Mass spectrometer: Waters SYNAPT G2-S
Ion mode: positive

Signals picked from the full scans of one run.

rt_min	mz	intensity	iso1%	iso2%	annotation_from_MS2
10.83	338.341	4.9e3	-	-
11.02	441.297	5.8e3	35	6
11.02	769.629	2.2e3	43	-
11.63	684.202	7.0e3	66	51
11.76	610.183	1.2e4	57	40
11.96	773.623	5.4e3	48	21
12.03	799.638	4.6e3	49	-
12.03	357.146	3.2e3	22	-
12.37	663.452	3.3e4	-	-	Tris(2,4-di-tert-butylphenyl)phosphate, C42H63O4P [M+H]+
12.37	685.433	2.3e4	-	-
12.37	607.388	2.7e3	-	-
12.50	125.083	2.2e3	-	-
12.56	171.149	2.9e3	-	-
12.78	778.689	6.2e3	43	-	C48H92NO6+
12.78	843.717	4.8e3	-	-
12.78	842.719	4.3e3	54	33
12.78	752.673	3.1e3	-	-
12.78	279.093	3.0e3	-	-	C18H15OP [M+H]+
12.78	848.677	2.6e3	-	-
12.78	826.657	2.3e3	-	-
12.83	757.629	3.9e3	61	23
12.83	801.653	2.6e3	-	-
12.89	467.204	5.3e3	21	-
12.89	615.497	3.9e3	52	-
12.97	845.720	2.7e3	78	23
12.97	743.613	2.3e3	57	-
13.24	783.645	7.8e3	-	-
13.24	103.956	7.5e3	-	-
13.24	371.162	7.2e3	26	-
13.24	847.676	5.2e3	-	-
13.24	144.982	4.3e3	-	-
13.24	843.702	3.4e3	-	-
13.24	105.954	3.3e3	-	-
13.24	821.660	2.6e3	-	-
13.24	815.669	2.3e3	-	-
13.24	107.967	2.3e3	-	-
13.24	146.981	2.2e3	-	-
13.30	226.951	1.7e4	-	-
13.30	216.923	8.3e3	-	-
13.30	230.140	7.8e3	-	-
13.30	158.964	6.7e3	-	-
13.30	122.097	6.5e3	-	-
13.30	194.118	4.8e3	10	-
13.30	213.111	2.2e3	-	-
13.36	124.087	1.8e4	-	-
13.36	118.086	8.1e3	-	-
13.36	189.114	3.1e3	-	-
13.36	165.113	2.9e3	-	-
13.44	115.964	7.0e3	-	-
13.44	133.929	4.9e3	-	-
13.44	122.964	4.0e3	-	-
13.44	125.986	3.9e3	-	-
13.44	141.959	3.9e3	-	-
13.44	117.959	2.6e3	-	-
13.50	113.964	2.6e4	-	-
13.50	131.930	6.2e3	-	-
13.50	101.950	3.1e3	-	-
13.50	142.977	2.4e3	-	-
14.18	218.928	2.3e3	-	-
14.24	112.956	2.4e3	-	-
